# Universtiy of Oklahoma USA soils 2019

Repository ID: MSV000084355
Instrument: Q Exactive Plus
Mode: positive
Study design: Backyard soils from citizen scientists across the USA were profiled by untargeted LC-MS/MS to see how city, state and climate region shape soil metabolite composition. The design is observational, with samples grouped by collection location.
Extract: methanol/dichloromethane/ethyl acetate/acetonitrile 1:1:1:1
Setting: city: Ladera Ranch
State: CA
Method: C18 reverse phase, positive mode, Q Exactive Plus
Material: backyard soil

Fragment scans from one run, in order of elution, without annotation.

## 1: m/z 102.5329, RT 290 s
56.9655 [9999]
70.0131 [1271]
79.0184 [4318]
88.0235 [1817]

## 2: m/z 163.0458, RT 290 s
80.9455 [894]
105.0338 [565]
116.9663 [1473]
122.0192 [737]
138.0341 [792]
139.9821 [2463]
140.0297 [9999]
163.0457 [5790]

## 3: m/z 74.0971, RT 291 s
56.0502 [1091]
57.0342 [385]
57.0705 [154]
74.0970 [9999]

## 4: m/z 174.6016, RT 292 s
56.9656 [1678]
58.9611 [2091]
84.9601 [9999]
92.9499 [4367]
99.0035 [1034]
99.9872 [1617]
102.9705 [1428]
113.9637 [2529]
122.0194 [2063]
141.9586 [1752]
148.0881 [2140]
151.0174 [980]
159.9688 [1011]
163.0931 [1576]

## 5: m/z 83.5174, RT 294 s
56.0503 [9999]
68.0119 [2346]
81.8887 [2205]

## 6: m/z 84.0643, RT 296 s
56.0502 [9999]

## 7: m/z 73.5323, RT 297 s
51.3946 [496]
51.4996 [455]
55.0549 [9999]
56.0502 [8349]
57.0342 [3349]
57.0706 [1101]
70.4260 [2568]

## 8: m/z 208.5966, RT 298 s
56.9655 [673]
83.0860 [493]
84.9601 [9999]
102.9705 [1598]
125.9862 [1584]
143.9967 [2429]
167.0125 [621]

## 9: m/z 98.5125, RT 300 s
56.9655 [9999]

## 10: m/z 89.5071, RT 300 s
61.0290 [1478]
72.0450 [893]
72.0813 [9999]

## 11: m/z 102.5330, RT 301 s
56.9655 [9999]
70.0131 [1308]
79.0183 [4409]
88.0235 [1926]

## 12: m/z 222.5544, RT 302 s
56.9655 [460]
158.9696 [546]
174.9849 [551]
176.9805 [9999]
181.9857 [787]
194.9911 [1316]
199.9965 [8178]

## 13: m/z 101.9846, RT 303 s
56.9655 [9999]
70.0132 [1093]
79.0184 [4821]
88.0236 [2416]

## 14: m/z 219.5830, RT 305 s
56.9655 [9438]
107.0494 [2442]
131.0016 [1593]
135.0804 [7841]
149.0119 [1422]
161.0957 [3437]
165.0564 [1684]
174.0617 [1286]
178.0646 [2927]
180.0617 [1478]
184.0646 [9716]
187.0686 [1936]
193.0697 [9999]
199.0698 [8241]

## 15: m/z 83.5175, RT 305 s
56.0502 [9999]
64.9422 [2344]
70.9470 [2220]

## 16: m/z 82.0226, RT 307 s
56.9655 [9999]
79.0185 [466]

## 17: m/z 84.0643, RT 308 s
56.0502 [9999]

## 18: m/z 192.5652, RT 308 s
56.9654 [3000]
105.0701 [1000]
107.0073 [664]
111.9993 [792]
121.0046 [5004]
128.0194 [1069]
130.0099 [9999]
133.0652 [1092]
139.0152 [2043]
142.0192 [598]
144.0199 [2387]
149.0235 [1014]
153.0256 [3008]
167.0415 [641]

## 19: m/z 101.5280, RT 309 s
56.9655 [9999]
70.0131 [1869]
79.0183 [5322]
88.0235 [1582]

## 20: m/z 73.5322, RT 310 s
52.9619 [704]
55.0548 [1496]
56.0501 [9999]
56.0583 [1571]
57.0342 [4624]
70.4240 [1764]
70.4279 [2269]

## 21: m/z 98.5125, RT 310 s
56.9655 [9999]

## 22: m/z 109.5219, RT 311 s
77.9992 [1294]
87.0044 [9999]
96.0096 [1261]

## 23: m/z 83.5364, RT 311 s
56.0501 [9999]
57.9866 [1382]
65.0212 [1360]

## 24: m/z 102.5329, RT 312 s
56.9655 [9999]
70.0131 [1333]
79.0184 [4521]
88.0235 [2109]

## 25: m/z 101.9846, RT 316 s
56.9655 [9999]
70.0131 [1474]
79.0184 [4965]
88.0235 [2690]

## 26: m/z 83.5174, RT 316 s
52.0256 [1746]
56.0503 [9999]
56.9567 [1899]

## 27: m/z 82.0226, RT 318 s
56.9655 [9999]
79.0185 [488]

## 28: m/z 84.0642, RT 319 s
56.0502 [9999]

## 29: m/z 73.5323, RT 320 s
56.0502 [9999]
57.0341 [3071]
57.0705 [533]
60.6036 [495]
64.8412 [464]
67.6452 [491]
70.2214 [4201]

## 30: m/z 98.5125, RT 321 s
56.9655 [9999]

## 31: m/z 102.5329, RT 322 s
56.9655 [9999]
70.0131 [914]
79.0184 [4282]
88.0235 [1927]

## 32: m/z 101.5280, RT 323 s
56.9654 [9999]
70.0131 [1706]
79.0183 [4941]
88.0235 [1604]

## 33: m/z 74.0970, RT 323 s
56.0502 [1125]
57.0342 [380]
57.0706 [166]
74.0969 [9999]

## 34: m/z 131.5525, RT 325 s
69.0704 [498]
78.9974 [565]
80.9929 [436]
86.0968 [8163]
97.0078 [1099]
99.0035 [4970]
122.0192 [9999]

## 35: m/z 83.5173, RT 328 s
53.9404 [4348]
56.0501 [7916]
71.5658 [9999]

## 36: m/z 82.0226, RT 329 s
56.9655 [9999]
70.9027 [1410]
79.0186 [521]

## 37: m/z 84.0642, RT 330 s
56.0502 [9999]

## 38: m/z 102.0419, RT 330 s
56.9655 [9999]
70.0131 [1444]
79.0183 [4902]
88.0235 [2512]

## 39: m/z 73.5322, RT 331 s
56.0502 [9999]
57.0342 [3952]
71.4484 [1330]

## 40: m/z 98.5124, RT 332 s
56.9655 [9999]

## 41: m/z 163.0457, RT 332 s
80.9455 [743]
84.9601 [704]
105.0336 [676]
116.9665 [853]
122.0190 [727]
138.0338 [723]
139.9821 [2099]
140.0297 [9999]
163.0457 [6064]

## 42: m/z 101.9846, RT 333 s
56.9655 [9999]
70.0130 [1227]
79.0183 [4992]
88.0235 [2834]

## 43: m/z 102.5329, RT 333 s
56.9655 [9999]
70.0133 [1135]
79.0184 [4548]
88.0235 [2165]

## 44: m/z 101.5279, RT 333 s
56.9654 [9999]
70.0131 [1650]
79.0183 [5073]
88.0235 [1605]

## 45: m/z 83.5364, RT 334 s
56.0503 [9999]

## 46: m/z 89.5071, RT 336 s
61.0291 [1087]
70.0656 [453]
72.0450 [548]
72.0813 [9999]

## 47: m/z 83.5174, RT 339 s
50.7193 [1472]
56.0501 [9999]
61.4335 [1541]

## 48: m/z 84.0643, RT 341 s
56.0502 [9999]
67.0548 [506]

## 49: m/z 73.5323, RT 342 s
56.0502 [9999]
57.0342 [5385]
57.0707 [1030]
65.8389 [753]
69.1738 [912]
70.2154 [756]
71.6118 [1471]

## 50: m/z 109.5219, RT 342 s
72.9376 [436]
77.9992 [1272]
87.0044 [9999]
96.0096 [1435]

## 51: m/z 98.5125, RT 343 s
56.9655 [9999]
69.9121 [469]
70.0657 [415]

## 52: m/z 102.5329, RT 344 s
56.9655 [9999]
70.0132 [858]
79.0184 [4106]
88.0234 [1589]

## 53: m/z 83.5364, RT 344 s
53.9949 [2149]
55.0548 [2186]
56.0501 [9999]

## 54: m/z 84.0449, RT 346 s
56.0502 [2234]
84.0448 [9999]

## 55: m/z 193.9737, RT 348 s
58.0658 [2707]
107.0493 [1601]
135.0440 [9999]

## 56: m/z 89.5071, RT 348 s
61.0291 [1020]
72.0450 [1091]
72.0813 [9999]

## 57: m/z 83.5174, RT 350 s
50.1722 [4121]
56.0501 [9999]
64.3251 [4891]

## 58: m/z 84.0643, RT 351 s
56.0502 [9999]

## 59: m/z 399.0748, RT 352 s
56.9655 [2700]
84.9600 [868]
95.0495 [514]
105.0337 [6640]
149.0596 [6865]
179.0011 [1814]
197.0121 [9008]
215.0226 [2563]
220.0280 [1528]
267.0529 [1226]
371.0789 [2062]
399.0742 [9999]

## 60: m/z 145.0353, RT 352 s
62.9297 [570]
78.9976 [531]
97.0079 [1257]
121.9662 [1218]
122.0193 [9999]
145.0351 [2042]

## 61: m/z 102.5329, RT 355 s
56.9655 [9999]
70.0133 [985]
79.0184 [3872]
88.0236 [1346]

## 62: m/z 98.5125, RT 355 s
56.9655 [9999]

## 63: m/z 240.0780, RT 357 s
53.0393 [451]
56.9655 [1161]
95.0495 [1005]
105.0337 [9999]
163.0276 [589]
179.0013 [688]
197.0120 [2824]
208.0566 [1588]
215.0224 [746]
220.0279 [442]

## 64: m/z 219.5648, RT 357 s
53.0393 [469]
56.9655 [1300]
95.0494 [1140]
105.0337 [9999]
106.0370 [540]
163.0276 [617]
179.0013 [788]
197.0120 [2973]
215.0223 [664]

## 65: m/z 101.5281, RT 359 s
56.9655 [9999]
70.0131 [1542]
79.0183 [4936]
88.0235 [1623]

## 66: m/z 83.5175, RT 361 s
56.0503 [9999]
75.8997 [5925]

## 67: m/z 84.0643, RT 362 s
56.0502 [9999]
67.0548 [503]

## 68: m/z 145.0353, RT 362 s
62.9297 [651]
78.9975 [653]
97.0079 [1280]
121.9662 [1481]
122.0193 [9999]
145.0351 [2303]

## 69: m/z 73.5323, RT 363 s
56.0502 [9999]
56.4131 [746]
57.0342 [4316]
57.4175 [775]
70.5851 [685]
71.5644 [967]

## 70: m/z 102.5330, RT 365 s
56.9655 [9999]
70.0133 [736]
79.0184 [4199]
88.0235 [1836]

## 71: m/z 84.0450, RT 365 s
56.0502 [2116]
71.0575 [125]
84.0448 [9999]

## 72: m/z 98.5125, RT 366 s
56.9655 [9999]

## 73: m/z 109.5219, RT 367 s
72.9375 [400]
77.9992 [1297]
87.0044 [9999]
96.0097 [1232]

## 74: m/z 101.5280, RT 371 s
56.9655 [9999]
70.0131 [1733]
79.0184 [4885]
88.0236 [1621]

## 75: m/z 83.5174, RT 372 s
56.0502 [9999]
73.0424 [7018]
79.1142 [5221]

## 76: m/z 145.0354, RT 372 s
62.9297 [756]
78.9976 [561]
97.0079 [1195]
121.9663 [1911]
122.0193 [9999]
145.0352 [2307]

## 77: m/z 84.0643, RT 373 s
56.0502 [9999]

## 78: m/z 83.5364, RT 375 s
56.0501 [9999]
71.0644 [2613]
71.0679 [7372]

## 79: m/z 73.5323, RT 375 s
51.2607 [638]
56.0502 [9999]
57.0203 [625]
57.0343 [1595]
59.7802 [742]
69.6303 [624]
70.8939 [689]

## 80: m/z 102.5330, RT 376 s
56.9655 [9999]
70.0131 [1222]
79.0184 [3623]
88.0235 [1669]

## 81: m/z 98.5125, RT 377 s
56.9655 [9999]
70.0657 [457]

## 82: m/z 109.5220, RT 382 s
77.9992 [1398]
86.0068 [506]
87.0044 [9999]
96.0096 [1229]

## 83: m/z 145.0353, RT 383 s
62.9297 [977]
78.9976 [636]
97.0079 [1199]
121.9662 [2024]
122.0193 [9999]
145.0351 [2444]

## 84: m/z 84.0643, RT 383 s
56.0502 [9999]

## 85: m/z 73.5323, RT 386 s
56.0502 [9999]
56.0583 [1562]
57.0340 [4111]
57.1566 [759]
71.0722 [1894]

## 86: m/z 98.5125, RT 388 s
56.9655 [9999]
57.0454 [501]

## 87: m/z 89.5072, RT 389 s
61.0292 [718]
70.0657 [477]
72.0450 [790]
72.0813 [9999]

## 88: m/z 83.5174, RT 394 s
56.0501 [9999]
57.3668 [5246]
62.0913 [4859]
71.6838 [5816]

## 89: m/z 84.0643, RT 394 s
56.0502 [9999]

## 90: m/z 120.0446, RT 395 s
74.0604 [976]
102.0916 [9999]
103.0545 [743]
120.0446 [2846]

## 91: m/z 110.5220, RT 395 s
56.9655 [1155]
60.0450 [594]
72.9376 [654]
77.9992 [1371]
87.0044 [9999]
88.0046 [2702]
88.0235 [1268]
90.9481 [510]
96.0096 [1357]
97.0098 [1396]
99.0138 [730]
